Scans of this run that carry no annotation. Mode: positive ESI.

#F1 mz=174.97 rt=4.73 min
<pre>
> 174.98 999
> 140.96 890
> 138.95 595
> 116.93 475
> 127.46 404
> 136.48 393
> 132.07 382
> 152.96 382
> 141.96 371
> 153.96 371
> 134.48 366
> 88.95 355
> 117.93 355
> 145.03 339
> 135.02 317
> 124.97 311
> 143.94 300
> 134.99 295
> 156.96 289
> 172.97 284
> 134.96 273
> 122.95 262
> 142.99 257
> 159.09 251
> 134.00 246
> 120.95 240
> 170.97 235
> 136.94 224
</pre>

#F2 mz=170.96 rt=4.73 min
<pre>
> 116.93 999
> 107.47 433
> 110.98 413
> 134.94 372
> 133.98 316
> 163.97 316
> 124.97 311
> 143.43 301
> 97.96 296
> 138.03 265
> 106.98 260
> 125.48 260
> 145.97 260
> 152.95 240
> 115.97 235
> 107.26 224
> 117.07 158
</pre>

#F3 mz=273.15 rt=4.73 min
<pre>
> 269.92 999
> 158.93 719
> 232.93 599
> 212.91 591
> 239.93 591
> 210.55 576
> 234.62 567
> 192.97 559
> 243.63 543
> 244.14 543
> 261.00 536
> 190.09 527
> 195.10 527
> 253.14 519
> 215.06 512
> 236.91 512
> 207.05 503
> 222.42 503
> 230.93 503
> 237.96 503
> 244.92 503
> 193.41 496
> 210.95 496
> 252.63 496
> 253.90 496
> 251.94 488
> 134.94 480
> 203.93 480
</pre>

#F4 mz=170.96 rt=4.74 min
<pre>
> 134.94 999
> 116.93 699
> 89.01 535
> 169.08 500
> 109.93 485
> 157.01 464
> 90.98 428
> 110.98 421
> 140.95 400
> 170.96 400
> 124.98 392
> 142.98 371
> 101.96 357
> 98.06 335
> 133.11 335
> 147.17 128
</pre>

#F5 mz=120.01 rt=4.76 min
<pre>
> 97.99 999
> 116.93 401
> 106.07 316
> 106.77 128
> 117.94 120
</pre>

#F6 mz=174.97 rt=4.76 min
<pre>
> 174.97 999
> 138.95 950
> 134.94 860
> 116.93 794
> 121.03 532
> 106.96 483
> 172.97 483
> 104.95 450
> 140.95 434
> 154.95 434
> 135.98 385
> 157.97 385
> 117.93 369
> 158.97 369
> 156.97 279
> 133.98 205
> 157.08 180
> 86.38 49
</pre>

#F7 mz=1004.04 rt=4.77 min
<pre>
> 944.00 999
> 837.60 484
> 859.13 394
> 190.05 388
> 276.16 351
> 901.60 339
> 919.46 327
> 360.16 321
> 857.42 321
> 246.08 309
> 854.63 309
> 988.46 285
> 777.79 279
> 1000.76 279
> 944.99 272
> 402.10 254
> 528.26 254
> 572.22 254
> 606.32 254
> 828.83 254
> 138.05 248
> 886.65 230
> 946.00 218
> 851.40 206
> 824.74 200
> 828.35 194
> 961.99 194
> 883.59 188
</pre>

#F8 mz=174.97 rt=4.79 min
<pre>
> 138.95 999
> 134.94 859
> 140.96 510
> 156.96 478
> 166.96 419
> 88.95 403
> 123.01 403
> 114.02 376
> 127.94 360
> 143.04 338
> 136.48 322
> 120.95 311
> 122.95 306
> 134.10 301
> 133.97 295
> 116.02 290
> 124.99 274
> 137.02 242
> 174.98 242
> 116.93 231
> 119.90 220
> 146.97 220
> 150.96 220
> 135.10 193
> 136.88 177
> 148.95 177
> 116.74 124
> 159.32 91
</pre>

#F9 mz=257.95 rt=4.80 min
<pre>
> 236.95 999
> 200.93 399
> 198.92 340
> 218.94 340
> 216.93 310
> 252.96 263
> 234.95 260
> 163.96 254
> 182.92 242
> 182.94 219
> 238.86 216
> 208.43 213
> 226.89 210
> 202.94 207
> 222.93 207
> 165.99 189
> 166.94 189
> 235.95 186
> 185.91 183
> 194.90 180
> 221.93 171
> 201.92 168
> 204.93 168
> 212.92 168
> 124.97 165
> 152.99 165
> 254.95 163
> 234.94 154
</pre>

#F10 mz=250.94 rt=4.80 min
<pre>
> 234.95 999
> 208.44 659
> 232.93 607
> 191.95 562
> 234.86 562
> 178.00 555
> 180.95 555
> 200.95 548
> 236.43 525
> 97.99 511
> 154.96 511
> 162.98 511
> 185.90 503
> 134.94 488
> 194.41 481
> 207.51 481
> 248.93 481
> 159.04 474
> 165.97 444
> 173.94 444
> 207.10 444
> 216.94 444
> 233.90 444
> 181.92 437
> 209.95 429
> 176.60 422
> 121.03 407
> 166.92 407
</pre>

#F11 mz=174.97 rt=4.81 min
<pre>
> 174.97 999
> 142.98 777
> 138.95 703
> 106.96 518
> 139.95 500
> 156.96 481
> 134.94 421
> 124.94 389
> 120.95 384
> 127.95 333
> 153.97 328
> 163.96 328
> 122.95 301
> 118.93 282
> 175.12 278
> 157.96 273
> 116.93 264
> 117.00 254
> 140.96 254
> 144.08 254
> 97.99 250
> 152.96 245
> 101.95 240
> 90.98 236
> 158.97 231
> 126.95 217
> 170.46 213
> 154.95 208
</pre>

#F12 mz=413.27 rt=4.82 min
<pre>
> 370.89 999
> 335.86 633
> 334.86 519
> 331.90 502
> 269.93 475
> 368.89 453
> 300.84 399
> 299.91 393
> 328.97 377
> 232.93 371
> 322.92 360
> 328.93 355
> 310.93 349
> 256.88 344
> 317.84 344
> 162.01 339
> 290.90 333
> 367.55 333
> 236.89 328
> 307.91 322
> 283.86 317
> 258.90 306
> 298.84 306
> 374.88 306
> 345.94 300
> 288.89 295
> 294.89 295
> 348.94 295
</pre>

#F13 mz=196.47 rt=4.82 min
<pre>
> 174.97 999
> 156.96 806
> 138.95 569
> 192.99 254
> 134.94 204
> 139.95 199
> 171.95 147
> 172.04 145
> 166.96 143
> 164.46 139
> 156.46 126
> 158.97 124
> 127.45 122
> 137.03 118
> 180.94 111
> 116.98 109
> 152.96 109
> 136.96 107
> 157.07 107
> 101.95 105
> 125.94 105
> 149.96 105
> 131.98 101
> 153.95 101
> 125.08 99
> 190.98 99
> 111.01 97
> 106.99 94
</pre>

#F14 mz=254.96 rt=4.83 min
<pre>
> 200.92 999
> 212.92 958
> 134.94 616
> 161.96 616
> 194.91 575
> 118.01 566
> 194.94 566
> 254.95 566
> 123.04 524
> 240.43 524
> 239.94 516
> 178.93 508
> 195.91 508
> 234.94 508
> 236.94 508
> 213.90 500
> 199.03 491
> 231.43 483
> 203.91 475
> 230.93 475
> 152.95 466
> 223.42 466
> 241.00 458
> 230.88 450
> 240.93 441
> 131.01 425
> 232.93 425
> 231.92 416
</pre>

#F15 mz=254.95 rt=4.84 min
<pre>
> 194.91 999
> 140.96 446
> 237.93 441
> 98.98 414
> 216.93 414
> 201.95 338
> 213.40 329
> 212.92 315
> 230.95 310
> 231.43 301
> 196.92 297
> 164.93 283
> 173.94 283
> 210.95 283
> 185.91 279
> 222.43 270
> 99.99 266
> 176.90 266
> 188.41 266
> 102.09 261
> 133.98 261
> 166.07 261
> 234.94 261
> 113.98 257
> 199.92 252
> 252.95 252
> 235.05 248
> 176.94 243
</pre>

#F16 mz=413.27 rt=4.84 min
<pre>
> 352.87 999
> 334.87 948
> 370.88 871
> 314.87 837
> 313.92 606
> 328.88 572
> 309.23 563
> 372.91 546
> 329.88 529
> 375.17 529
> 264.85 512
> 355.87 512
> 364.37 504
> 258.87 495
> 354.86 495
> 333.85 478
> 400.87 478
> 175.15 470
> 342.88 461
> 368.88 452
> 274.91 444
> 281.85 444
> 316.86 444
> 371.89 444
> 152.99 418
> 293.90 418
> 304.92 410
> 329.93 410
</pre>

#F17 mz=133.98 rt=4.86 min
<pre>
> 124.97 999
> 116.93 735
> 115.97 719
> 121.09 543
> 120.08 464
> 97.96 431
> 106.96 431
> 120.94 360
> 110.98 248
</pre>

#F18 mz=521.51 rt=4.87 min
<pre>
> 498.49 999
> 102.57 636
> 507.50 611
> 321.47 595
> 427.34 578
> 395.49 570
> 498.67 545
> 432.97 520
> 479.84 495
> 480.46 495
> 396.83 487
> 442.48 479
> 407.88 471
> 400.89 462
> 438.84 446
> 451.49 446
> 129.99 438
> 330.46 438
> 397.89 438
> 375.21 429
> 386.48 429
> 158.96 421
> 372.88 421
> 474.82 413
> 456.81 405
> 460.89 405
> 464.93 405
> 480.98 405
</pre>

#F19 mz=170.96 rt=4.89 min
<pre>
> 116.93 999
> 152.95 902
> 134.94 862
> 88.95 774
> 133.98 612
> 115.97 548
> 102.02 516
> 136.48 467
> 168.06 467
> 85.93 451
> 115.92 451
> 138.96 411
> 150.01 395
> 136.94 330
> 140.96 314
> 137.10 250
> 117.93 210
> 134.05 177
> 132.06 145
> 48.08 48
> 86.75 48
</pre>

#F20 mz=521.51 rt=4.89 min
<pre>
> 498.49 999
> 424.48 333
> 425.47 328
> 434.35 328
> 480.99 328
> 348.49 324
> 395.50 319
> 362.14 310
> 457.82 300
> 503.68 300
> 129.10 295
> 282.90 286
> 451.50 286
> 442.48 281
> 393.33 272
> 451.99 272
> 456.87 272
> 407.00 263
> 458.51 258
> 507.51 258
> 384.90 253
> 410.82 253
> 483.74 249
> 196.14 244
> 264.47 239
> 407.82 235
> 480.48 235
> 507.99 235
</pre>

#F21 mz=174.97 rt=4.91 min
<pre>
> 156.96 999
> 174.98 662
> 116.93 573
> 138.96 522
> 86.96 432
> 104.95 404
> 170.96 399
> 143.98 387
> 168.97 370
> 140.96 365
> 120.96 354
> 133.98 348
> 116.97 342
> 125.98 342
> 95.09 326
> 122.96 320
> 133.05 320
> 132.92 303
> 152.95 292
> 172.97 292
> 135.00 275
> 158.96 258
> 92.90 253
> 134.95 253
> 120.09 236
> 152.39 196
> 154.62 101
> 168.77 34
</pre>

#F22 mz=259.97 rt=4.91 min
<pre>
> 218.94 999
> 236.95 892
> 200.93 644
> 234.94 607
> 216.94 439
> 162.05 364
> 208.94 345
> 106.97 327
> 182.96 318
> 201.45 313
> 202.93 313
> 169.02 308
> 182.94 308
> 172.91 303
> 180.93 290
> 201.93 290
> 114.00 275
> 99.96 271
> 200.00 271
> 237.98 266
> 238.95 266
> 180.00 261
> 233.96 257
> 173.47 252
> 158.98 247
> 181.98 247
> 194.91 247
> 191.94 238
</pre>

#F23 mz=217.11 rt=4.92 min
<pre>
> 134.94 999
> 179.45 644
> 165.96 604
> 151.07 588
> 167.99 580
> 173.93 580
> 136.98 572
> 200.94 556
> 165.43 548
> 161.95 524
> 181.99 524
> 201.96 524
> 140.43 508
> 101.95 475
> 96.04 459
> 202.94 459
> 98.00 451
> 155.92 443
> 116.94 435
> 199.99 435
> 175.03 427
> 158.93 411
> 196.94 379
> 140.99 354
> 147.12 354
> 194.99 354
> 217.10 354
> 152.95 338
</pre>

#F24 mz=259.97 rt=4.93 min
<pre>
> 236.95 999
> 234.94 741
> 200.93 586
> 218.94 381
> 254.96 332
> 216.94 325
> 237.95 321
> 212.94 282
> 133.98 279
> 189.94 261
> 175.44 247
> 88.96 240
> 106.97 240
> 212.92 226
> 172.97 208
> 221.95 208
> 238.94 208
> 97.96 205
> 173.93 205
> 199.92 205
> 184.46 201
> 224.92 201
> 152.03 194
> 198.92 191
> 250.95 187
> 141.96 184
> 161.95 184
> 180.95 184
</pre>

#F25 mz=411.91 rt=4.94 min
<pre>
> 370.88 999
> 352.88 745
> 368.88 647
> 274.90 600
> 334.87 566
> 316.85 497
> 341.24 491
> 353.87 456
> 300.26 450
> 289.90 433
> 317.86 416
> 272.90 410
> 318.67 410
> 354.86 358
> 351.88 352
> 332.88 347
> 388.88 347
> 292.91 341
> 342.25 335
> 232.88 323
> 350.88 323
> 380.85 323
> 333.88 318
> 337.01 300
> 294.90 294
> 324.24 294
> 359.36 289
> 323.51 277
</pre>

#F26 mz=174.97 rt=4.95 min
<pre>
> 174.97 999
> 156.96 807
> 116.93 595
> 138.95 539
> 140.96 471
> 170.96 368
> 134.94 342
> 137.97 336
> 122.95 316
> 154.96 310
> 120.95 305
> 128.97 305
> 92.05 295
> 120.93 290
> 152.95 290
> 154.99 269
> 175.02 264
> 136.88 248
> 157.96 145
> 134.77 93
</pre>

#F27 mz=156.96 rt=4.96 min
<pre>
> 133.98 999
> 124.98 535
> 97.96 509
> 142.98 494
> 134.94 430
> 115.97 411
> 125.47 408
> 88.95 296
> 114.96 266
> 156.96 262
> 107.99 243
> 98.96 236
> 106.96 236
> 107.46 232
> 123.96 232
> 125.98 232
> 140.09 232
> 134.48 228
> 110.01 225
> 125.99 213
> 134.02 206
> 120.95 202
> 116.97 198
> 135.50 187
> 144.03 183
> 154.99 180
> 134.98 157
> 116.93 153
</pre>

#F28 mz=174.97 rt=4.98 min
<pre>
> 138.95 999
> 156.96 732
> 140.96 658
> 174.97 559
> 136.95 527
> 143.49 472
> 128.96 434
> 136.97 403
> 154.96 385
> 166.97 385
> 124.97 366
> 134.94 354
> 144.96 348
> 159.09 341
> 132.93 335
> 142.94 335
> 90.98 329
> 135.00 323
> 116.94 316
> 120.96 310
> 158.97 310
> 124.99 298
> 163.96 298
> 97.99 292
> 88.95 279
> 170.96 267
> 137.98 254
> 150.95 254
</pre>

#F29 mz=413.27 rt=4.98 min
<pre>
> 370.88 999
> 352.88 856
> 368.89 844
> 335.86 800
> 396.86 589
> 388.89 565
> 301.14 559
> 370.81 440
> 371.89 428
> 390.90 422
> 281.07 416
> 346.06 403
> 337.16 397
> 359.27 397
> 309.42 379
> 359.35 366
> 394.32 366
> 303.89 360
> 332.87 360
> 276.89 354
> 310.93 354
> 386.90 354
> 413.16 354
> 306.91 348
> 350.87 348
> 280.39 341
> 334.86 341
> 333.87 335
</pre>

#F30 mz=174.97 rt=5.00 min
<pre>
> 138.95 999
> 174.97 705
> 156.96 699
> 152.95 627
> 120.96 516
> 97.96 470
> 158.96 464
> 143.48 450
> 120.94 444
> 171.98 444
> 152.01 431
> 150.95 424
> 168.97 418
> 122.95 398
> 90.98 372
> 124.97 372
> 107.96 366
> 116.93 320
> 144.09 313
> 145.00 300
> 159.31 300
> 139.96 294
> 140.96 294
> 170.96 287
> 134.94 274
> 132.07 248
> 135.11 202
> 152.97 157
</pre>

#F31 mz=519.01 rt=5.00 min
<pre>
> 507.50 999
> 451.50 919
> 422.87 725
> 440.80 663
> 498.51 654
> 420.36 566
> 442.50 548
> 391.31 539
> 493.74 539
> 384.84 530
> 368.48 504
> 498.64 477
> 394.84 469
> 434.84 469
> 412.50 460
> 424.47 451
> 480.49 451
> 517.31 451
> 385.96 433
> 456.80 416
> 324.86 407
> 457.83 398
> 500.82 398
> 395.49 389
> 390.86 380
> 441.34 380
> 496.36 380
> 168.99 371
</pre>

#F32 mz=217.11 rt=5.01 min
<pre>
> 176.98 999
> 191.94 669
> 120.97 567
> 134.95 567
> 147.02 533
> 148.96 533
> 153.95 517
> 182.94 517
> 202.44 517
> 158.95 491
> 115.98 474
> 164.93 474
> 140.96 432
> 162.98 432
> 156.96 423
> 158.97 415
> 163.92 390
> 194.91 381
> 138.97 372
> 122.94 279
> 152.95 271
> 160.87 271
> 197.10 245
> 177.90 186
> 171.10 144
> 177.68 102
</pre>

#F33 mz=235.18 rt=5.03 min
<pre>
> 198.92 999
> 194.91 682
> 168.93 556
> 199.93 528
> 172.92 520
> 200.92 492
> 214.94 478
> 178.91 464
> 183.41 464
> 218.94 450
> 234.94 443
> 125.93 422
> 200.95 422
> 216.94 422
> 136.93 415
> 170.92 415
> 223.94 415
> 108.94 408
> 222.54 408
> 217.93 394
> 176.94 387
> 134.95 373
> 219.94 366
> 189.94 359
> 122.08 345
> 234.97 345
> 119.00 338
> 184.94 302
</pre>

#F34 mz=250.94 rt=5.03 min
<pre>
> 201.45 999
> 234.94 679
> 133.10 660
> 206.45 651
> 207.03 651
> 240.94 633
> 164.93 614
> 230.94 614
> 214.94 587
> 208.93 578
> 213.08 578
> 248.95 568
> 201.95 559
> 148.99 541
> 134.94 532
> 134.98 523
> 194.95 523
> 149.91 514
> 173.93 514
> 191.94 514
> 167.04 504
> 238.95 504
> 190.46 486
> 166.95 477
> 194.91 477
> 227.97 477
> 186.95 431
> 209.99 431
</pre>

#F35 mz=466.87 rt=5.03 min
<pre>
> 334.87 999
> 368.85 659
> 360.87 536
> 330.40 522
> 308.91 503
> 414.35 483
> 328.37 470
> 354.88 457
> 274.91 438
> 379.86 431
> 193.09 418
> 332.87 418
> 257.88 411
> 327.26 379
> 366.87 372
> 324.92 366
> 374.29 366
> 371.90 353
> 416.84 353
> 250.41 346
> 300.91 346
> 350.88 346
> 373.87 346
> 432.78 346
> 265.88 340
> 359.26 340
> 372.88 340
> 439.85 340
</pre>

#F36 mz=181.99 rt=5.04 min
<pre>
> 176.98 999
> 140.96 896
> 118.94 735
> 116.93 599
> 158.97 548
> 106.96 432
> 156.97 406
> 140.03 393
> 174.97 393
> 124.98 367
> 134.94 354
> 101.95 335
> 122.96 335
> 120.96 329
> 142.98 329
> 157.98 329
> 122.94 322
> 144.03 297
> 152.95 297
> 168.94 284
> 71.65 264
> 143.04 264
> 165.99 251
> 112.96 245
> 165.04 226
> 100.93 135
> 113.97 122
> 122.95 103
</pre>

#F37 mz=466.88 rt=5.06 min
<pre>
> 370.88 999
> 316.85 871
> 428.85 726
> 352.87 658
> 396.87 606
> 404.82 589
> 336.87 580
> 387.86 555
> 370.92 512
> 295.85 504
> 341.44 504
> 343.89 504
> 321.41 495
> 368.89 495
> 417.85 478
> 201.05 461
> 354.88 461
> 247.24 435
> 446.85 435
> 269.92 427
> 359.34 427
> 375.12 418
> 422.25 418
> 363.80 410
> 342.88 393
> 357.22 393
> 387.37 393
> 374.88 384
</pre>

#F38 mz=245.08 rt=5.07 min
<pre>
> 239.93 999
> 198.42 977
> 95.09 760
> 200.92 749
> 230.93 749
> 236.91 749
> 240.95 717
> 178.91 640
> 192.91 630
> 213.92 630
> 123.99 619
> 97.99 608
> 199.93 608
> 212.92 608
> 230.91 608
> 148.08 597
> 178.93 586
> 101.95 565
> 216.92 554
> 218.95 554
> 166.42 543
> 241.94 543
> 162.94 478
> 179.91 478
> 185.08 445
> 194.91 445
> 222.04 423
> 169.10 402
</pre>

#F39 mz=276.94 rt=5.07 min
<pre>
> 186.91 999
> 234.95 631
> 134.94 602
> 194.91 539
> 247.38 517
> 254.43 503
> 230.94 482
> 267.91 475
> 236.95 453
> 239.94 453
> 257.26 453
> 164.93 446
> 268.88 446
> 188.98 439
> 231.42 432
> 99.99 425
> 188.94 425
> 102.98 418
> 146.94 418
> 188.42 404
> 261.41 404
> 212.92 397
> 149.03 390
> 259.97 390
> 263.41 390
> 225.43 383
> 158.96 376
> 192.88 376
</pre>

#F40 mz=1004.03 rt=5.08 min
<pre>
> 944.00 999
> 944.99 388
> 116.07 280
> 356.17 280
> 866.27 276
> 790.84 263
> 475.16 258
> 780.66 254
> 900.28 250
> 209.10 245
> 850.68 245
> 801.12 228
> 868.67 228
> 383.19 224
> 899.63 194
> 832.65 190
> 830.72 185
> 205.12 164
> 337.28 164
> 413.27 164
> 867.68 164
> 946.04 164
> 946.96 155
> 849.96 146
> 883.66 146
> 856.65 142
> 951.64 121
> 872.62 116
</pre>

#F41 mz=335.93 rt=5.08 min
<pre>
> 294.90 999
> 330.93 609
> 312.91 491
> 296.92 399
> 270.92 348
> 200.94 332
> 310.42 327
> 290.90 323
> 291.01 302
> 267.87 294
> 240.93 290
> 251.45 281
> 318.91 281
> 224.91 277
> 292.91 277
> 283.39 273
> 147.08 264
> 253.92 260
> 277.90 260
> 327.29 248
> 330.41 248
> 307.40 243
> 190.17 235
> 263.20 235
> 273.53 231
> 299.93 231
> 332.93 231
> 299.90 227
</pre>

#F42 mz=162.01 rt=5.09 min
<pre>
> 124.98 999
> 134.94 932
> 133.98 686
> 116.03 423
> 117.06 423
> 156.97 423
> 115.97 417
> 132.08 405
> 134.47 392
> 144.08 392
> 154.95 386
> 136.95 368
> 88.95 349
> 104.01 349
> 124.94 349
> 142.98 343
> 122.02 331
> 102.95 313
> 117.93 313
> 135.10 294
> 145.07 276
> 146.10 270
> 107.08 233
> 101.95 159
> 154.70 153
> 106.38 141
</pre>

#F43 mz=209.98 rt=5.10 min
<pre>
> 176.98 999
> 106.96 826
> 133.98 816
> 122.95 735
> 194.91 529
> 124.97 486
> 140.96 427
> 115.97 394
> 142.98 394
> 134.95 383
> 121.93 373
> 174.98 367
> 128.98 340
> 163.96 340
> 158.97 335
> 120.95 324
> 116.93 308
> 152.95 308
> 153.97 308
> 172.97 308
> 100.99 302
> 125.47 302
> 118.93 286
> 192.92 281
> 138.97 275
> 162.94 275
> 170.96 265
> 127.94 254
</pre>

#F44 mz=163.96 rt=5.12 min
<pre>
> 133.98 999
> 142.98 441
> 105.03 407
> 97.96 393
> 140.03 382
> 88.95 376
> 115.97 355
> 164.14 293
> 107.96 269
> 164.02 258
> 135.98 255
> 114.04 248
> 96.03 238
> 124.97 238
> 140.99 227
> 134.94 224
> 116.97 220
> 137.99 214
> 145.96 214
> 163.97 214
> 116.93 200
> 152.95 200
> 107.05 196
> 136.95 196
> 122.02 193
> 134.98 193
> 105.00 190
> 161.97 190
</pre>

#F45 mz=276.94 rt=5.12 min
<pre>
> 212.95 999
> 212.92 749
> 240.94 749
> 134.94 690
> 198.96 678
> 180.95 672
> 242.44 458
> 194.93 434
> 231.94 428
> 200.90 410
> 189.90 399
> 140.96 392
> 203.15 392
> 251.45 392
> 251.93 387
> 250.92 380
> 242.90 375
> 235.08 363
> 232.44 357
> 207.00 345
> 225.42 345
> 234.96 345
> 258.92 345
> 101.95 309
> 267.71 297
> 274.14 297
> 224.96 285
> 259.01 285
</pre>

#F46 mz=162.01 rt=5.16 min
<pre>
> 124.97 999
> 115.97 524
> 150.00 516
> 125.05 508
> 97.96 491
> 134.95 475
> 146.10 467
> 101.95 459
> 106.96 443
> 135.11 435
> 98.00 419
> 140.96 395
> 134.10 370
> 152.95 338
> 120.94 306
> 105.07 274
> 116.93 226
> 135.63 226
> 133.98 169
> 116.47 113
> 136.45 105
</pre>

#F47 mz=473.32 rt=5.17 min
<pre>
> 473.32 999
> 403.86 893
> 378.36 755
> 205.08 733
> 402.36 659
> 364.84 627
> 327.39 617
> 428.84 606
> 412.84 595
> 393.83 584
> 290.11 563
> 394.84 563
> 429.84 553
> 455.88 553
> 414.84 542
> 200.07 521
> 328.99 521
> 344.80 510
> 369.84 510
> 281.17 500
> 340.84 500
> 360.03 500
> 405.87 489
> 181.00 478
> 202.07 478
> 295.19 478
> 339.85 478
> 376.92 478
</pre>

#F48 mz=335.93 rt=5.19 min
<pre>
> 294.92 999
> 292.90 949
> 314.93 585
> 198.92 471
> 276.89 471
> 70.30 450
> 260.91 442
> 234.88 428
> 295.91 428
> 225.49 421
> 258.90 414
> 303.08 414
> 330.92 414
> 206.90 407
> 274.44 400
> 196.91 392
> 249.90 392
> 173.05 385
> 250.90 385
> 267.11 385
> 315.99 385
> 286.90 378
> 204.88 371
> 301.90 371
> 293.90 364
> 218.46 350
> 280.91 335
> 310.93 335
</pre>

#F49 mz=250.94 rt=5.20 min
<pre>
> 182.93 999
> 164.93 796
> 224.97 681
> 234.95 654
> 201.04 628
> 191.94 601
> 200.95 592
> 146.99 548
> 201.44 548
> 214.96 539
> 230.96 539
> 154.92 521
> 121.03 513
> 158.93 513
> 201.94 513
> 161.01 504
> 169.05 495
> 170.95 495
> 155.92 486
> 162.94 469
> 193.98 469
> 117.96 460
> 156.92 460
> 170.99 460
> 198.93 460
> 216.93 460
> 115.96 451
> 186.92 451
</pre>

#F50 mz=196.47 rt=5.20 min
<pre>
> 174.97 999
> 156.96 707
> 138.95 530
> 149.97 256
> 116.91 252
> 116.93 249
> 142.97 235
> 144.03 228
> 144.45 213
> 152.95 213
> 133.07 206
> 138.07 199
> 107.08 192
> 114.92 192
> 132.96 192
> 134.95 188
> 192.99 188
> 120.95 178
> 138.45 178
> 121.03 171
> 196.12 171
> 121.10 160
> 174.00 160
> 157.96 156
> 175.97 135
> 144.21 103
> 152.25 60
> 139.01 57
</pre>

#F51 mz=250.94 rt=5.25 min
<pre>
> 234.95 999
> 210.46 594
> 162.94 580
> 216.93 540
> 134.94 533
> 196.45 446
> 215.95 446
> 222.95 439
> 206.93 419
> 193.13 412
> 118.99 405
> 190.95 405
> 196.91 405
> 128.98 391
> 203.00 391
> 200.95 385
> 98.99 378
> 207.89 371
> 100.99 364
> 158.92 364
> 193.95 358
> 212.90 358
> 214.92 358
> 192.97 351
> 97.99 297
> 120.09 297
> 164.93 290
> 177.04 290
</pre>

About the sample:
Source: Homo sapiens
Instrument: maXis
Preparation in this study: Mucus samples analysed by UPLC-MS/MS on a maXis QTOF instrument.
Material: lung mucus (sputum)
Data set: CF sinusitis samples
MassIVE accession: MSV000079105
